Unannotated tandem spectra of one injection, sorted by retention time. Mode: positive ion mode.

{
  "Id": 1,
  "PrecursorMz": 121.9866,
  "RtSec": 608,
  "peak_list": [[56.964, 14], [57.934, 100], [59.940, 14], [65.038, 3], [66.041, 3], [70.980, 3], [71.951, 5], [79.053, 5], [94.064, 5], [95.048, 4], [105.069, 4], [107.971, 18]]
}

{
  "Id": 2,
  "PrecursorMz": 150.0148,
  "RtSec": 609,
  "peak_list": [[55.934, 13], [55.945, 3], [56.964, 36], [65.038, 11], [66.041, 18], [84.959, 100], [85.962, 52], [94.036, 3], [102.969, 13], [103.973, 6], [103.982, 4], [112.047, 3], [121.993, 17], [122.031, 17], [122.042, 6], [122.059, 3], [140.003, 10]]
}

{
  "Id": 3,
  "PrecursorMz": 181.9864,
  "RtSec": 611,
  "peak_list": [[55.934, 31], [56.964, 12], [72.936, 7], [73.945, 5], [84.959, 100], [85.962, 30], [90.947, 20], [91.955, 12], [94.064, 5], [102.969, 15], [103.982, 8], [104.963, 5], [105.971, 7], [119.950, 5], [121.993, 23], [136.008, 14], [140.003, 13], [150.026, 30], [150.044, 5], [153.907, 7], [154.019, 15], [164.041, 15]]
}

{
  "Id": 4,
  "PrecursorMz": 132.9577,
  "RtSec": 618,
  "peak_list": [[56.942, 6], [68.982, 51], [72.937, 4], [86.992, 82], [91.023, 5], [101.008, 4], [104.907, 9], [105.002, 100], [105.069, 5], [119.018, 19], [123.013, 15]]
}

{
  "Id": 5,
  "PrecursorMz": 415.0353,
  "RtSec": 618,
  "peak_list": [[73.046, 63], [80.947, 5], [91.056, 93], [107.966, 8], [295.194, 6], [313.203, 30], [326.966, 7], [331.214, 14], [344.975, 100], [415.035, 23]]
}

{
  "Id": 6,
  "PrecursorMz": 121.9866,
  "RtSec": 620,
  "peak_list": [[56.964, 13], [57.934, 100], [59.940, 16], [66.041, 3], [67.054, 4], [71.951, 4], [79.054, 4], [94.064, 6], [95.048, 3], [105.069, 3], [107.072, 3], [107.971, 16]]
}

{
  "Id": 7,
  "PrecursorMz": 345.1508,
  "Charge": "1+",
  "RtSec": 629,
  "peak_list": [[84.959, 100], [91.056, 9], [123.041, 20], [137.057, 14], [167.844, 6], [197.077, 11], [220.192, 9], [284.918, 27], [302.929, 26], [313.204, 14], [335.243, 9]]
}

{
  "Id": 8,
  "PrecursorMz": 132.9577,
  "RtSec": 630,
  "peak_list": [[56.942, 6], [68.982, 50], [72.936, 3], [86.992, 79], [91.023, 6], [101.008, 4], [104.907, 10], [105.002, 100], [105.069, 6], [119.018, 19], [123.013, 14]]
}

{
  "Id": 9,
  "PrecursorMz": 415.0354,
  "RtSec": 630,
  "peak_list": [[61.010, 4], [73.046, 64], [80.947, 4], [91.056, 95], [107.966, 9], [295.194, 6], [313.203, 27], [326.965, 6], [331.214, 16], [344.975, 100], [415.035, 23]]
}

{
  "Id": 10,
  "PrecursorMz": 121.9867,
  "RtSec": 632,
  "peak_list": [[56.964, 12], [57.934, 100], [59.940, 13], [71.951, 4], [79.054, 4], [94.064, 6], [95.048, 3], [107.971, 18]]
}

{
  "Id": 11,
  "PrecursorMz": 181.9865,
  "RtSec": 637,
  "peak_list": [[55.934, 30], [56.964, 12], [72.936, 6], [73.944, 4], [80.049, 5], [84.959, 100], [85.962, 32], [90.947, 19], [91.955, 8], [102.969, 10], [103.973, 5], [103.982, 8], [105.970, 5], [108.957, 5], [119.949, 4], [121.992, 21], [136.008, 13], [136.074, 5], [140.003, 12], [150.025, 24], [154.018, 11], [164.041, 16]]
}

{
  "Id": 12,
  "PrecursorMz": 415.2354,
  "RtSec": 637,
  "peak_list": [[61.010, 4], [73.046, 69], [80.947, 5], [91.056, 100], [107.966, 13], [295.194, 6], [313.204, 33], [326.966, 8], [331.215, 14], [344.975, 92], [345.976, 15]]
}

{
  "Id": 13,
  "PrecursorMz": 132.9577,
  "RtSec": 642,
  "peak_list": [[56.942, 6], [68.982, 49], [72.937, 4], [86.992, 79], [91.023, 5], [101.008, 4], [104.907, 10], [105.002, 100], [105.069, 5], [119.018, 18], [123.013, 16]]
}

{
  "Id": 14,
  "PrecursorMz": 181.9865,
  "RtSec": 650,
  "peak_list": [[55.934, 30], [56.964, 10], [72.937, 7], [84.959, 100], [85.962, 30], [90.947, 23], [91.955, 10], [94.064, 4], [102.969, 9], [103.973, 5], [103.982, 7], [104.962, 5], [105.971, 5], [108.958, 5], [121.993, 24], [122.031, 5], [136.008, 15], [136.075, 4], [140.003, 11], [150.026, 22], [154.019, 11], [164.042, 12]]
}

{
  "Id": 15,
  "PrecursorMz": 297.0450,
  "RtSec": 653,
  "peak_list": [[56.964, 5], [57.069, 7], [73.046, 5], [84.959, 38], [91.057, 4], [95.085, 5], [102.969, 6], [109.101, 3], [184.783, 3], [225.043, 4], [237.027, 5], [255.037, 5], [265.020, 6], [266.998, 15], [268.939, 4], [269.013, 4], [281.051, 4], [283.029, 100], [285.045, 35], [297.045, 98]]
}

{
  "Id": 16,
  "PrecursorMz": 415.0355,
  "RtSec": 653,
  "peak_list": [[61.010, 3], [73.046, 69], [80.947, 6], [91.056, 85], [107.966, 10], [295.193, 5], [313.203, 28], [326.968, 7], [331.214, 15], [344.975, 100], [415.035, 21]]
}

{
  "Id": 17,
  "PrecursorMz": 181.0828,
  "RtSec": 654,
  "peak_list": [[56.964, 8], [84.959, 100], [102.970, 12], [149.022, 10], [163.038, 5]]
}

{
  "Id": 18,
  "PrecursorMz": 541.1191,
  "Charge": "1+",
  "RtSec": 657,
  "peak_list": [[80.947, 6], [107.966, 14], [524.053, 6], [541.119, 100]]
}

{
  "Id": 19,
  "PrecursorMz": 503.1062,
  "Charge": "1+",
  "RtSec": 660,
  "peak_list": [[73.046, 24], [91.057, 30], [107.966, 11], [149.044, 31], [167.055, 66], [239.094, 16], [264.267, 4], [281.050, 11], [283.029, 6], [299.060, 100], [344.975, 30], [359.026, 13], [415.034, 15]]
}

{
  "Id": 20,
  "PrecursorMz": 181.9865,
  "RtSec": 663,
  "peak_list": [[55.934, 27], [56.964, 14], [72.937, 7], [84.959, 100], [85.962, 33], [90.947, 21], [91.954, 9], [102.947, 4], [102.969, 12], [103.982, 8], [104.962, 5], [105.970, 5], [108.957, 4], [121.993, 24], [122.031, 6], [136.008, 14], [136.074, 6], [140.003, 11], [150.026, 27], [154.019, 14], [154.085, 4], [164.041, 12]]
}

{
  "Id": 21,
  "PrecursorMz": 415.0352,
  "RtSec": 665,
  "peak_list": [[73.046, 68], [80.947, 6], [91.056, 93], [107.966, 11], [295.192, 6], [313.204, 29], [326.966, 10], [331.214, 15], [344.975, 100], [345.024, 4], [415.036, 22]]
}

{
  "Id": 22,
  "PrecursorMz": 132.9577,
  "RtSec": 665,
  "peak_list": [[56.942, 6], [68.982, 51], [72.937, 3], [86.992, 80], [91.023, 6], [101.008, 5], [104.907, 9], [105.002, 100], [105.069, 5], [119.018, 20], [123.013, 15]]
}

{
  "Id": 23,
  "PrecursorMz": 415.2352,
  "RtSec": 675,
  "peak_list": [[61.010, 4], [73.046, 72], [75.025, 3], [80.947, 7], [91.057, 100], [105.072, 4], [107.966, 15], [295.194, 5], [313.204, 28], [326.966, 9], [331.214, 16], [344.975, 96], [345.024, 3], [345.975, 17]]
}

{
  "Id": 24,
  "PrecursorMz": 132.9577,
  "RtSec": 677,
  "peak_list": [[56.942, 6], [58.997, 3], [68.982, 49], [72.937, 3], [86.992, 79], [91.023, 6], [101.008, 4], [104.907, 8], [105.003, 100], [105.069, 5], [119.018, 19], [123.013, 15]]
}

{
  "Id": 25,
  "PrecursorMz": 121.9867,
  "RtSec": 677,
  "peak_list": [[56.964, 11], [57.934, 100], [58.932, 3], [59.940, 15], [71.951, 4], [79.054, 4], [94.064, 5], [107.971, 17]]
}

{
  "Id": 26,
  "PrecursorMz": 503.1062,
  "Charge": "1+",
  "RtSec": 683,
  "peak_list": [[64.965, 5], [73.046, 39], [91.057, 41], [92.056, 6], [107.966, 56], [149.044, 36], [150.044, 12], [167.054, 81], [168.055, 29], [239.094, 20], [240.094, 10], [281.050, 11], [282.051, 10], [283.028, 8], [284.030, 6], [299.060, 86], [300.061, 100], [344.975, 18], [345.975, 33], [359.027, 6], [360.028, 14], [416.034, 21]]
}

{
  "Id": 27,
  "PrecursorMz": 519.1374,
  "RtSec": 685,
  "peak_list": [[73.046, 21], [91.057, 22], [107.966, 7], [149.044, 22], [167.055, 46], [223.062, 5], [225.042, 10], [239.094, 11], [281.050, 11], [283.029, 10], [299.060, 100], [344.974, 24], [359.027, 10], [415.035, 11]]
}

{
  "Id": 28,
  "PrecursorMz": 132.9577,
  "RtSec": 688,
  "peak_list": [[56.942, 6], [68.982, 52], [72.937, 3], [86.992, 84], [91.023, 5], [101.008, 5], [104.907, 9], [105.002, 100], [105.069, 5], [119.018, 19], [123.013, 15]]
}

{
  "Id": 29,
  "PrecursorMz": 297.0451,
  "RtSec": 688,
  "peak_list": [[55.054, 3], [56.964, 4], [57.070, 4], [69.069, 3], [71.085, 4], [73.046, 4], [81.069, 6], [84.959, 32], [91.056, 5], [93.069, 3], [95.085, 4], [102.969, 3], [155.085, 3], [265.020, 4], [266.998, 15], [267.030, 4], [269.012, 4], [283.029, 95], [285.011, 5], [285.045, 32], [297.045, 100]]
}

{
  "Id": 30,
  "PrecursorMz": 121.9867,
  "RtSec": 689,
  "peak_list": [[56.964, 10], [57.934, 100], [58.932, 4], [59.940, 17], [71.951, 4], [79.054, 4], [94.064, 6], [107.971, 17]]
}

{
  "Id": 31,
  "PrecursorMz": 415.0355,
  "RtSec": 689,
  "peak_list": [[73.046, 68], [80.947, 6], [91.056, 86], [107.966, 13], [295.193, 5], [313.204, 29], [326.966, 8], [331.214, 17], [344.975, 100], [415.036, 21]]
}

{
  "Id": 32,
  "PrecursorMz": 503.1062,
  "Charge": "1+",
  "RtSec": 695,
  "peak_list": [[73.046, 39], [91.057, 45], [107.966, 58], [139.000, 5], [149.044, 45], [150.044, 13], [164.921, 7], [167.054, 80], [168.055, 31], [239.094, 18], [240.094, 11], [281.051, 10], [282.052, 8], [283.030, 6], [299.061, 75], [300.061, 100], [344.975, 24], [345.976, 30], [360.030, 11], [415.034, 5], [416.036, 20], [478.339, 5]]
}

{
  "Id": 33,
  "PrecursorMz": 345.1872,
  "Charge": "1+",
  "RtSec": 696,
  "peak_list": [[54.053, 5], [84.959, 91], [102.970, 13], [134.062, 6], [134.954, 6], [284.918, 27], [302.930, 23], [303.140, 11], [326.968, 8], [345.187, 100]]
}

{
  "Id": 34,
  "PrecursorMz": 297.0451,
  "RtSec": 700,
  "peak_list": [[55.054, 4], [56.964, 5], [57.069, 3], [73.046, 7], [81.070, 6], [84.959, 44], [91.056, 4], [265.020, 5], [266.998, 15], [267.032, 6], [268.975, 3], [269.013, 6], [283.029, 100], [285.009, 4], [285.044, 39], [297.045, 98]]
}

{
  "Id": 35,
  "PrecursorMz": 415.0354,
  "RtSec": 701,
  "peak_list": [[73.046, 73], [80.947, 6], [91.056, 100], [107.966, 13], [295.196, 8], [313.204, 34], [326.968, 7], [331.214, 20], [344.975, 99], [345.024, 3], [415.035, 24]]
}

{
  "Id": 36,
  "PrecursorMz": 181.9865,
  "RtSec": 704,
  "peak_list": [[55.934, 28], [56.964, 12], [72.937, 5], [84.959, 100], [85.962, 33], [90.947, 21], [91.955, 7], [102.947, 4], [102.969, 10], [103.974, 4], [103.982, 7], [105.970, 4], [108.958, 5], [121.993, 20], [122.031, 5], [136.008, 10], [136.075, 5], [140.003, 14], [150.026, 25], [154.019, 12], [154.085, 4], [164.041, 15]]
}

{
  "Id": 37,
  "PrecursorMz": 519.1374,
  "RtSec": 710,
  "peak_list": [[73.046, 21], [91.057, 21], [107.966, 8], [149.044, 20], [167.054, 42], [221.083, 3], [223.063, 4], [225.042, 6], [239.094, 10], [281.050, 11], [283.029, 7], [299.061, 100], [344.975, 25], [359.027, 9], [415.035, 11]]
}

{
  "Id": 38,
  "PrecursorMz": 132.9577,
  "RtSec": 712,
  "peak_list": [[56.942, 7], [68.982, 51], [72.937, 4], [86.992, 80], [91.023, 6], [101.008, 5], [104.907, 8], [105.003, 100], [105.069, 6], [119.018, 21], [123.013, 16]]
}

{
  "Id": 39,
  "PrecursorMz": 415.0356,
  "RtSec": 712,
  "peak_list": [[61.010, 4], [73.046, 60], [80.947, 11], [91.057, 91], [105.072, 4], [107.966, 20], [295.196, 5], [313.204, 24], [326.965, 8], [331.215, 15], [344.975, 100], [345.024, 4], [415.036, 19]]
}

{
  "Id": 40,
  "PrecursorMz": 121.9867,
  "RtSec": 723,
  "peak_list": [[56.964, 4], [57.934, 100], [59.940, 16], [79.054, 4], [94.064, 4], [107.072, 3], [107.971, 16]]
}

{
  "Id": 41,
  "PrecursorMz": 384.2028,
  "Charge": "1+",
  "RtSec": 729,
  "peak_list": [[81.069, 22], [95.085, 9], [153.018, 5], [384.203, 100]]
}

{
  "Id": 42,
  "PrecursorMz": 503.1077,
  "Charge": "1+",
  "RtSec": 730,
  "peak_list": [[73.046, 25], [91.057, 27], [149.044, 28], [167.055, 59], [239.094, 17], [264.267, 6], [281.051, 11], [283.029, 7], [299.060, 100], [326.966, 3], [344.975, 29], [359.027, 14], [415.034, 15]]
}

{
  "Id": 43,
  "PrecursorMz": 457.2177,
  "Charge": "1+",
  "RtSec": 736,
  "peak_list": [[81.069, 4], [87.946, 3], [120.965, 4], [123.040, 13], [134.986, 4], [181.082, 8], [193.082, 3], [195.098, 5], [209.077, 5], [211.092, 3], [231.802, 3], [251.126, 4], [253.047, 3], [267.118, 5], [309.165, 4], [325.161, 14], [337.271, 4], [383.208, 4], [439.208, 25], [457.220, 100]]
}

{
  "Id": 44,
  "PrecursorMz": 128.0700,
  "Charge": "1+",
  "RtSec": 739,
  "peak_list": [[55.054, 5], [70.065, 100], [82.064, 11], [83.072, 5], [100.075, 73], [102.046, 4], [128.070, 13]]
}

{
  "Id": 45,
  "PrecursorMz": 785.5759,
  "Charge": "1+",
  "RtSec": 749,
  "peak_list": [[60.080, 3], [86.096, 12], [124.999, 7], [184.072, 100], [185.076, 21], [186.077, 15]]
}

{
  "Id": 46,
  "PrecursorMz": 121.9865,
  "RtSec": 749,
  "peak_list": [[57.934, 100], [59.940, 8], [79.054, 6], [107.048, 4], [107.072, 3], [107.971, 17]]
}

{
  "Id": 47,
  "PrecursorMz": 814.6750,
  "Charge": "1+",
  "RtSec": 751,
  "peak_list": [[60.080, 4], [86.096, 18], [87.099, 4], [124.999, 10], [184.073, 100], [185.076, 31], [186.077, 19]]
}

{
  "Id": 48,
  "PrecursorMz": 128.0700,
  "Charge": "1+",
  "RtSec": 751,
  "peak_list": [[55.054, 4], [70.065, 100], [82.064, 6], [83.072, 5], [100.075, 72], [102.046, 4], [128.070, 11]]
}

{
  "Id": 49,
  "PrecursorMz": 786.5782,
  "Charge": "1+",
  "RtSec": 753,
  "peak_list": [[60.080, 4], [86.096, 15], [87.099, 4], [124.999, 8], [184.073, 100], [185.076, 35], [186.077, 32], [187.080, 7]]
}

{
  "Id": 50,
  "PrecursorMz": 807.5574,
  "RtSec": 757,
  "peak_list": [[57.069, 3], [60.080, 3], [71.072, 4], [86.096, 34], [87.099, 5], [124.999, 10], [146.981, 25], [147.985, 4], [148.985, 3], [184.073, 100], [185.076, 12], [623.497, 4], [624.496, 8]]
}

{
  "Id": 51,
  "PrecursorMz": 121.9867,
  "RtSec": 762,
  "peak_list": [[57.934, 100], [59.940, 5], [79.054, 4], [107.971, 17]]
}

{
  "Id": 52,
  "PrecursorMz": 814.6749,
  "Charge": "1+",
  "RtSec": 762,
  "peak_list": [[60.080, 4], [86.096, 15], [124.999, 8], [184.073, 100], [185.076, 18], [186.077, 12]]
}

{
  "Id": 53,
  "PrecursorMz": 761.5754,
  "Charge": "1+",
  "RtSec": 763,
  "peak_list": [[60.080, 4], [86.096, 15], [87.099, 4], [124.999, 9], [184.073, 100], [185.076, 31], [186.077, 23]]
}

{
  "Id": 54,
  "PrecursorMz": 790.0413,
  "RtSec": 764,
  "peak_list": [[57.069, 3], [67.054, 3], [71.072, 5], [81.069, 3], [86.096, 36], [95.085, 3], [104.106, 5], [124.999, 11], [163.015, 5], [184.073, 100], [185.076, 9], [478.329, 8], [502.328, 4], [526.330, 4]]
}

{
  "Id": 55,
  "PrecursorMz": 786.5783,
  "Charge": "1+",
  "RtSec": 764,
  "peak_list": [[60.080, 3], [67.054, 3], [71.072, 4], [81.070, 4], [86.096, 34], [95.085, 3], [104.106, 4], [124.999, 9], [163.014, 5], [184.073, 100], [185.076, 19], [186.077, 17], [187.080, 3], [478.330, 6], [496.229, 3], [502.329, 10]]
}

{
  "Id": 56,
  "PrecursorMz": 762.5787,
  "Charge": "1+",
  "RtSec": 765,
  "peak_list": [[60.080, 4], [86.096, 17], [87.099, 5], [124.999, 7], [184.073, 100], [185.076, 40], [186.077, 41], [187.080, 9]]
}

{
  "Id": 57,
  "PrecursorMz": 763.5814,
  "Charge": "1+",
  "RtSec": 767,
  "peak_list": [[70.087, 5], [86.096, 17], [87.099, 9], [124.999, 8], [184.072, 100], [185.076, 50], [186.077, 70], [187.080, 22], [188.081, 5], [271.196, 5], [316.235, 4], [468.059, 5]]
}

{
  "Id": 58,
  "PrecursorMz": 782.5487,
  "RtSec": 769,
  "peak_list": [[60.080, 3], [86.096, 16], [124.999, 7], [146.981, 10], [184.073, 100]]
}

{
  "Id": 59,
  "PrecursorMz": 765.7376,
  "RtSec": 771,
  "peak_list": [[86.096, 12], [124.999, 6], [184.073, 100]]
}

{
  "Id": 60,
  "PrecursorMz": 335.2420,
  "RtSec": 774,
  "peak_list": [[303.216, 29], [321.226, 100], [335.241, 5]]
}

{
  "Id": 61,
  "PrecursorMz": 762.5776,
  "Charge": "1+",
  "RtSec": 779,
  "peak_list": [[60.080, 4], [86.096, 13], [124.999, 9], [184.073, 100], [185.076, 29], [186.077, 22], [187.080, 4]]
}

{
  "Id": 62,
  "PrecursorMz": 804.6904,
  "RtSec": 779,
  "peak_list": [[57.069, 4], [60.080, 4], [67.054, 3], [71.072, 5], [71.085, 3], [81.069, 5], [86.096, 42], [87.099, 5], [93.069, 3], [95.085, 5], [104.106, 3], [124.999, 8], [146.981, 29], [184.073, 100], [185.076, 31], [186.077, 22], [313.272, 3], [621.489, 10]]
}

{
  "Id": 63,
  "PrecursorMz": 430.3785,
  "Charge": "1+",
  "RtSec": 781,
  "peak_list": [[73.046, 4], [91.057, 4], [98.984, 4], [136.088, 6], [164.083, 44], [165.090, 100], [166.095, 4], [205.122, 12], [360.029, 3], [430.379, 54]]
}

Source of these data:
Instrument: Orbitrap Fusion Lumos
Method: C18 HSS T3, positive mode
Run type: blank
Project: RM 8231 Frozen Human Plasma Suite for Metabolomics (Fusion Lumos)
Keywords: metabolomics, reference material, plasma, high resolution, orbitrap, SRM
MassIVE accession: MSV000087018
